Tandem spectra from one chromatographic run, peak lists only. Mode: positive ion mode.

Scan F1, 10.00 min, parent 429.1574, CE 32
```text
189.0049 216
339.1515 359
353.1237 169
367.1410 392
379.1373 165
393.1856 277
397.1466 577
409.1322 361
411.1484 999
429.1586 284
```

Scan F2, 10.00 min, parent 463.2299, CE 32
```text
84.0809 45
357.2054 39
365.1394 61
375.2125 107
391.1568 45
401.2266 110
409.1688 60
417.2216 289
427.2082 56
445.2186 999
```

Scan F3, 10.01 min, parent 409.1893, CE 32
```text
223.0639 41
267.0887 39
329.1262 55
347.1326 144
347.2193 68
355.1455 82
365.1419 75
373.1505 315
391.1678 464
409.1917 999
```

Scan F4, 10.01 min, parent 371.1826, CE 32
```text
353.1741 20
371.1827 999
```

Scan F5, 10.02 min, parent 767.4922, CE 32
```text
315.1816 15
333.1963 19
359.2091 13
377.2276 76
395.2404 999
```

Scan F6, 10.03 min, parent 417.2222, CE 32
```text
355.1878 18
399.2175 26
417.2227 999
```

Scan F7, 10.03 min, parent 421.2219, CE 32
```text
135.0805 999
169.1007 249
181.0847 288
187.1117 254
205.1226 968
223.1347 364
367.1909 231
385.2010 480
403.2106 545
421.2178 663
```

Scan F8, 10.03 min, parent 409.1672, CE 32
```text
267.0922 75
285.1059 61
329.1226 140
347.1332 369
353.1175 81
355.1418 192
365.1421 199
373.1506 666
391.1663 999
395.2317 74
```

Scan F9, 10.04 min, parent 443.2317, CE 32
```text
316.1288 189
331.1589 197
349.1685 272
357.1795 182
375.1829 157
393.1950 658
399.2147 374
411.2053 999
425.1901 147
429.2164 160
```

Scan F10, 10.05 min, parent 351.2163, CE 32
```text
81.0699 275
93.0703 287
131.0852 281
145.1010 352
199.1122 255
257.1541 251
263.2018 266
297.1847 804
315.1947 999
333.2068 752
```

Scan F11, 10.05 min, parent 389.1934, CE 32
```text
371.1825 62
389.1935 999
```

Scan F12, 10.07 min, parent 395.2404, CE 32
```text
86.6068 10
336.5004 11
375.1775 15
377.2337 91
395.2441 999
```

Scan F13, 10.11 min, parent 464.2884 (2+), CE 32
```text
81.0699 107
87.0553 85
88.0395 95
165.0784 106
222.1485 169
302.2116 102
348.2170 473
358.2069 132
418.3015 107
446.2147 999
```

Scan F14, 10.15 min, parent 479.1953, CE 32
```text
189.0058 100
355.1597 111
373.1690 999
389.1225 91
391.1787 748
399.1838 108
407.1714 254
417.1944 415
435.2106 89
461.1781 222
```

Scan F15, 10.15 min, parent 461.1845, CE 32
```text
332.2219 48
355.1613 115
373.1699 999
391.1790 673
399.1900 111
409.1876 48
415.1886 65
417.1949 411
435.2039 86
443.1989 144
```

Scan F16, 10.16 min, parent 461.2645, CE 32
```text
355.1596 118
373.1690 999
391.1787 643
399.1901 110
405.1994 41
415.1872 66
417.1949 398
435.2047 84
443.2010 138
461.2711 702
```

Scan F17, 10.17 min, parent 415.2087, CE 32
```text
84.0818 6
116.9938 5
173.0574 8
299.1263 17
353.1743 5
357.2057 8
375.2136 12
379.1866 79
397.1967 436
415.2084 999
```

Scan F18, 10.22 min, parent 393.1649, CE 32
```text
375.2206 999
```

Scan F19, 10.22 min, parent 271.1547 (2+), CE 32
```text
60.0444 346
81.0702 426
131.0848 428
145.1017 429
159.1170 633
173.1329 383
201.1279 334
253.1560 356
262.1509 418
271.1536 999
```

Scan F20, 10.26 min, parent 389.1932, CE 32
```text
56.9652 15
239.0963 10
247.0679 8
259.0663 10
261.0809 13
265.0785 10
279.0946 9
353.1414 19
371.1521 304
389.1892 999
```

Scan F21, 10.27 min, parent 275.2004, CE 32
```text
81.0699 85
91.0545 109
105.0698 165
119.0853 251
133.1015 133
145.1008 105
147.1169 200
159.1170 140
161.1324 72
275.2033 999
```

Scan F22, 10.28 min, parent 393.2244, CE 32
```text
60.9013 8
213.0889 9
375.2109 38
393.2278 999
```

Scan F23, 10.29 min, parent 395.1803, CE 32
```text
77.9694 64
116.9925 70
172.0468 107
279.0991 126
303.1898 118
355.1895 171
357.1649 74
375.1737 349
377.1642 999
393.1864 324
```

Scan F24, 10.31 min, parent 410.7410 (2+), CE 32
```text
81.0701 111
319.1585 381
374.7193 300
375.2254 117
383.7252 999
384.2278 340
392.7306 739
393.2396 282
401.7359 248
410.7403 131
```

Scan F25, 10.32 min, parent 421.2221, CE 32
```text
273.0785 121
291.0904 189
329.1046 84
349.1834 103
353.1428 55
367.1905 208
371.1530 552
385.1990 117
389.1632 999
403.1802 236
```

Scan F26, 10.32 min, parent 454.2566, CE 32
```text
188.1439 89
202.1595 57
212.1182 203
226.1338 270
227.1413 76
240.1456 67
283.2032 111
339.1932 77
410.2757 999
454.2616 952
```

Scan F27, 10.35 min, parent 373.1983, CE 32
```text
355.1884 24
373.1987 999
```

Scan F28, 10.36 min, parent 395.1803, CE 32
```text
77.9687 12
116.9925 13
172.0472 13
279.0966 14
302.7575 8
355.1855 25
359.1580 13
375.1747 9
377.1571 159
395.1809 999
```

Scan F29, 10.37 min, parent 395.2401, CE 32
```text
77.9682 56
116.9919 58
172.0461 73
279.0939 55
355.1872 181
359.1575 44
377.1685 999
```

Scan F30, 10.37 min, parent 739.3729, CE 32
```text
179.0377 10
247.0639 78
265.0746 49
327.1260 23
329.1037 13
353.1423 61
371.1529 328
389.1634 999
407.1762 10
739.3736 95
```

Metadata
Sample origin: Homo sapiens
Mass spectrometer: Thermo Q Exactive HF-X Orbitrap
Clinical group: low semen quality
Birth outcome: Not-live birth
Material: seminal plasma
Run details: seminal quality: LSQ
Study: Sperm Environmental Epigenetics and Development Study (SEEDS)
